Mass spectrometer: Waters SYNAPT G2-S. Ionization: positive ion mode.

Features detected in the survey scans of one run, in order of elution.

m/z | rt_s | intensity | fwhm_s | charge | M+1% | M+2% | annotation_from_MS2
473.198 | 201 | 3.3e3 | 20 | - | - | - |
287.146 | 204 | 7.7e4 | 20 | 1 | 11 | - |
462.232 | 204 | 1.9e4 | 25 | 1 | 25 | 5 |
135.044 | 204 | 6.3e3 | 20 | - | - | - |
309.129 | 204 | 5.6e3 | 28 | 1 | 14 | - |
209.078 | 204 | 3.4e3 | 17 | - | - | - |
429.186 | 204 | 3.2e3 | 12 | - | - | - |
225.044 | 204 | 2.8e3 | 20 | - | - | - |
346.222 | 208 | 6.2e4 | 15 | - | - | - |
221.079 | 208 | 1.8e4 | 23 | - | - | - |
181.086 | 208 | 1.3e4 | 28 | - | - | - |
345.152 | 208 | 7.4e3 | 15 | - | - | - |
271.166 | 208 | 7.3e3 | 17 | - | - | - |
135.081 | 208 | 7.1e3 | 15 | - | - | - |
521.219 | 208 | 3.2e3 | 15 | - | - | - |
332.243 | 213 | 1.3e4 | 20 | 1 | 19 | - |
130.050 | 213 | 1.0e4 | 17 | - | - | - |
354.227 | 213 | 5.7e3 | 17 | - | - | - |
371.167 | 213 | 3.5e3 | 25 | - | - | - |
170.060 | 216 | 3.5e5 | 13 | - | - | - |
115.054 | 216 | 1.4e4 | 17 | - | - | - |
209.116 | 216 | 3.9e3 | 61 | - | - | - |
401.113 | 216 | 3.1e3 | 17 | - | - | - |
285.187 | 216 | 2.9e3 | 25 | - | - | - |
483.146 | 221 | 6.8e4 | 13 | - | - | - |
267.122 | 221 | 3.8e4 | 17 | - | - | - |
130.065 | 221 | 3.5e4 | 13 | - | - | - |
344.243 | 221 | 3.4e4 | 25 | - | - | - |
302.196 | 221 | 2.6e4 | 13 | - | - | - |
507.240 | 221 | 1.5e4 | 25 | 1 | 23 | 5 |
307.115 | 221 | 8.9e3 | 13 | - | - | - |
249.112 | 221 | 7.9e3 | 17 | - | - | - |
304.158 | 221 | 6.2e3 | 17 | - | - | - |
469.178 | 221 | 5.9e3 | 12 | - | - | - |
231.101 | 221 | 5.4e3 | 17 | - | - | - |
149.096 | 221 | 4.3e3 | 17 | - | - | - |
529.221 | 221 | 4.1e3 | 21 | - | - | - |
203.107 | 221 | 3.9e3 | 17 | - | - | - |
221.117 | 221 | 3.5e3 | 17 | - | - | - |
153.055 | 221 | 3.4e3 | 21 | - | - | - |
485.154 | 221 | 3.3e3 | 25 | - | - | - |
349.089 | 221 | 2.8e3 | 17 | - | - | - |
383.130 | 224 | 3.2e4 | 17 | 1 | 17 | 1 |
207.101 | 224 | 9.2e3 | 13 | - | - | - |
165.055 | 224 | 4.2e3 | 25 | - | - | - |
189.091 | 224 | 4.0e3 | 28 | - | - | - |
473.199 | 224 | 2.9e3 | 56 | - | - | - |
131.049 | 229 | 6.2e4 | 20 | - | - | - |
103.055 | 229 | 3.7e4 | 23 | - | - | - |
241.069 | 229 | 1.3e4 | 23 | - | - | - |
233.117 | 229 | 1.2e4 | 15 | - | - | - |
193.121 | 229 | 6.9e3 | 15 | - | - | - |
137.060 | 229 | 6.2e3 | 15 | - | - | - |
215.106 | 229 | 4.3e3 | 23 | - | - | - |
118.065 | 229 | 4.1e3 | 20 | - | - | - |
443.153 | 229 | 2.9e3 | 28 | - | - | - |
481.130 | 229 | 2.9e3 | 20 | 1 | 21 | - |
185.115 | 233 | 2.2e4 | 16 | - | - | - |
425.143 | 233 | 8.0e3 | 20 | - | - | - |
251.126 | 233 | 4.0e3 | 20 | - | - | - |
354.227 | 236 | 8.1e3 | 15 | - | - | - |
301.118 | 241 | 3.0e3 | 25 | - | - | - |
369.151 | 244 | 5.1e4 | 16 | - | - | - |
265.105 | 244 | 9.5e3 | 20 | 1 | 13 | - |
135.117 | 244 | 5.0e3 | 16 | - | - | - |
471.182 | 244 | 4.2e3 | 20 | - | - | - |
391.133 | 244 | 4.0e3 | 16 | - | - | - |
326.196 | 244 | 3.5e3 | 13 | - | - | - |
399.162 | 244 | 3.3e3 | 16 | 1 | 29 | - |
227.059 | 244 | 2.9e3 | 20 | - | - | - |
509.161 | 249 | 2.9e4 | 20 | 1 | 25 | - |
197.081 | 249 | 2.4e4 | 23 | - | - | - |
397.146 | 253 | 7.6e3 | 25 | - | - | - |
315.129 | 257 | 1.3e4 | 23 | - | - | - |
290.138 | 257 | 4.4e3 | 15 | - | - | - |
409.146 | 257 | 3.5e3 | 15 | - | - | - |
355.173 | 257 | 3.2e3 | 20 | - | - | - |
413.140 | 257 | 3.0e3 | 15 | - | - | - |
293.147 | 261 | 1.2e6 | 12 | 1 | 12 | 1 |
369.151 | 261 | 9.5e5 | 12 | 1 | 15 | - |
271.165 | 261 | 4.7e5 | 12 | 1 | 12 | - |
311.149 | 261 | 9.2e4 | 12 | - | - | - |
130.050 | 261 | 8.4e4 | 12 | - | - | - |
254.139 | 261 | 5.7e4 | 12 | 1 | 12 | - |
147.077 | 261 | 4.2e4 | 12 | - | - | - |
129.066 | 261 | 4.2e4 | 12 | - | - | - |
125.096 | 261 | 2.9e4 | 17 | 1 | 10 | - |
385.123 | 261 | 2.7e4 | 25 | - | - | - |
135.117 | 261 | 2.3e4 | 12 | 1 | 13 | - |
309.120 | 261 | 2.1e4 | 12 | - | - | - |
107.086 | 261 | 1.6e4 | 12 | - | - | - |
253.154 | 261 | 1.4e4 | 20 | 1 | 11 | - |
153.128 | 261 | 1.3e4 | 20 | - | - | - |
247.133 | 261 | 1.3e4 | 17 | - | - | - |
193.062 | 261 | 1.3e4 | 12 | - | - | - |
193.120 | 261 | 1.2e4 | 17 | - | - | - |
391.133 | 261 | 9.4e3 | 12 | - | - | - |
400.081 | 261 | 8.3e3 | 12 | - | - | - |
184.057 | 261 | 8.1e3 | 12 | - | - | - |
328.212 | 261 | 7.5e3 | 17 | 1 | 18 | - |
267.120 | 261 | 6.5e3 | 15 | 1 | 15 | - |
229.122 | 261 | 4.5e3 | 40 | - | - | - |
231.138 | 261 | 4.1e3 | 20 | - | - | - |
105.070 | 261 | 3.6e3 | 17 | - | - | - |
226.144 | 261 | 3.6e3 | 12 | - | - | - |
249.148 | 261 | 3.5e3 | 20 | - | - | - |
118.065 | 261 | 3.3e3 | 17 | - | - | - |
123.081 | 261 | 3.2e3 | 25 | - | - | - |
219.137 | 261 | 3.2e3 | 20 | - | - | - |
165.127 | 261 | 3.0e3 | 36 | - | - | - |
429.172 | 264 | 1.2e5 | 20 | 1 | 17 | - | C18H30NaO10+
445.143 | 264 | 1.0e4 | 32 | - | - | - |
149.133 | 264 | 8.4e3 | 20 | - | - | - |
223.073 | 264 | 7.2e3 | 32 | - | - | - |
371.166 | 264 | 6.5e3 | 23 | - | - | - |
253.142 | 264 | 5.8e3 | 32 | - | - | - |
195.138 | 264 | 4.9e3 | 17 | - | - | - |
221.077 | 264 | 4.4e3 | 15 | - | - | - |
177.127 | 264 | 3.2e3 | 23 | - | - | - |
269.136 | 269 | 9.7e3 | 28 | - | - | - |
354.227 | 273 | 4.2e3 | 20 | - | - | - |
369.151 | 277 | 5.4e5 | 16 | 1 | 15 | 2 |
311.148 | 277 | 3.8e4 | 16 | 1 | 17 | - |
286.201 | 277 | 2.5e4 | 21 | 1 | 16 | - |
385.122 | 277 | 2.3e4 | 16 | - | - | - |
293.138 | 277 | 2.3e4 | 16 | - | - | - |
391.133 | 277 | 1.5e4 | 16 | - | - | - |
135.117 | 277 | 1.3e4 | 16 | - | - | - |
265.143 | 277 | 1.2e4 | 16 | - | - | - |
184.057 | 277 | 1.1e4 | 23 | - | - | - |
193.121 | 277 | 9.4e3 | 16 | - | - | - |
153.128 | 277 | 7.9e3 | 16 | - | - | - |
431.186 | 277 | 7.6e3 | 12 | - | - | - |
247.132 | 277 | 7.3e3 | 20 | - | - | - |
400.081 | 277 | 7.1e3 | 23 | - | - | - |
291.121 | 277 | 7.0e3 | 16 | - | - | - |
285.185 | 277 | 6.5e3 | 12 | - | - | - |
431.122 | 277 | 6.2e3 | 23 | - | - | - |
275.127 | 277 | 5.7e3 | 23 | - | - | - |
273.110 | 277 | 4.4e3 | 21 | - | - | - |
193.564 | 277 | 4.4e3 | 16 | - | - | - |
401.086 | 277 | 3.6e3 | 16 | - | - | - |
231.137 | 277 | 3.0e3 | 16 | - | - | - |
328.211 | 281 | 5.6e3 | 20 | - | - | - |
121.065 | 286 | 7.6e3 | 15 | - | - | - |
330.228 | 292 | 7.1e4 | 12 | - | - | - |
457.204 | 292 | 3.8e3 | 15 | - | - | - |
165.091 | 292 | 3.7e3 | 15 | - | - | - |
267.120 | 297 | 7.0e4 | 13 | 1 | 13 | - |
209.117 | 297 | 8.5e3 | 13 | - | - | - |
283.086 | 297 | 5.5e3 | 23 | - | - | - |
151.076 | 297 | 5.5e3 | 20 | - | - | - |
203.106 | 297 | 4.8e3 | 23 | - | - | - |
303.086 | 297 | 3.8e3 | 25 | - | - | - |
289.102 | 297 | 3.8e3 | 25 | - | - | - |
191.107 | 297 | 3.5e3 | 16 | 1 | 14 | - |
385.146 | 301 | 3.6e3 | 21 | - | - | - |
431.188 | 305 | 1.1e4 | 24 | - | - | - |
286.202 | 314 | 2.7e6 | 12 | 1 | 14 | 1 |
227.128 | 314 | 8.3e4 | 12 | - | - | - |
249.110 | 314 | 1.5e4 | 12 | - | - | - |
144.102 | 314 | 4.2e3 | 20 | - | - | - |
429.172 | 314 | 3.5e3 | 15 | - | - | - |
332.243 | 320 | 7.7e3 | 12 | - | - | - |
463.157 | 325 | 1.6e5 | 13 | - | - | - | C21H28NaO10+
170.060 | 325 | 8.0e4 | 13 | - | - | - |
151.076 | 325 | 5.2e4 | 13 | - | - | - |
330.228 | 325 | 3.5e4 | 15 | - | - | - |
247.133 | 325 | 1.9e4 | 13 | - | - | - |
240.065 | 325 | 1.2e4 | 13 | - | - | - |
115.054 | 325 | 3.4e3 | 13 | - | - | - |
203.107 | 325 | 3.1e3 | 16 | - | - | - |
409.146 | 333 | 5.4e3 | 21 | 1 | 12 | - |
473.198 | 333 | 5.3e3 | 20 | - | - | - |
407.131 | 333 | 2.9e3 | 16 | - | - | - |
371.168 | 337 | 5.6e4 | 12 | - | - | - |
295.154 | 337 | 8.7e3 | 12 | - | - | - |
277.144 | 337 | 5.5e3 | 12 | - | - | - |
195.136 | 337 | 3.1e3 | 16 | - | - | - |
361.156 | 337 | 2.9e3 | 16 | - | - | - |
286.202 | 342 | 1.1e5 | 12 | 1 | 14 | - |
130.050 | 342 | 9.0e3 | 15 | - | - | - |
452.191 | 342 | 6.2e3 | 20 | - | - | - |
227.128 | 342 | 5.0e3 | 15 | - | - | - |
367.170 | 342 | 4.5e3 | 37 | 1 | 14 | - |
425.142 | 342 | 3.3e3 | 15 | - | - | - |
345.188 | 345 | 1.0e5 | 25 | 1 | 15 | 3 | C15H30NaO7+
328.212 | 345 | 1.7e4 | 20 | - | - | - |
311.146 | 345 | 7.1e3 | 12 | - | - | - |
125.097 | 345 | 4.0e3 | 17 | - | - | - |
369.152 | 349 | 1.1e4 | 20 | - | - | - |
267.122 | 349 | 1.1e4 | 15 | - | - | - |
151.076 | 349 | 6.2e3 | 15 | - | - | - |
387.163 | 349 | 4.1e3 | 24 | - | - | - |
247.133 | 349 | 4.0e3 | 28 | - | - | - |
331.227 | 353 | 9.0e4 | 37 | 1 | 20 | - | C21H31O3+
565.261 | 353 | 6.6e4 | 17 | 1 | 28 | - |
298.201 | 353 | 2.6e4 | 13 | - | - | - |
341.121 | 353 | 1.3e4 | 25 | - | - | - |
450.176 | 353 | 1.3e4 | 13 | - | - | - |
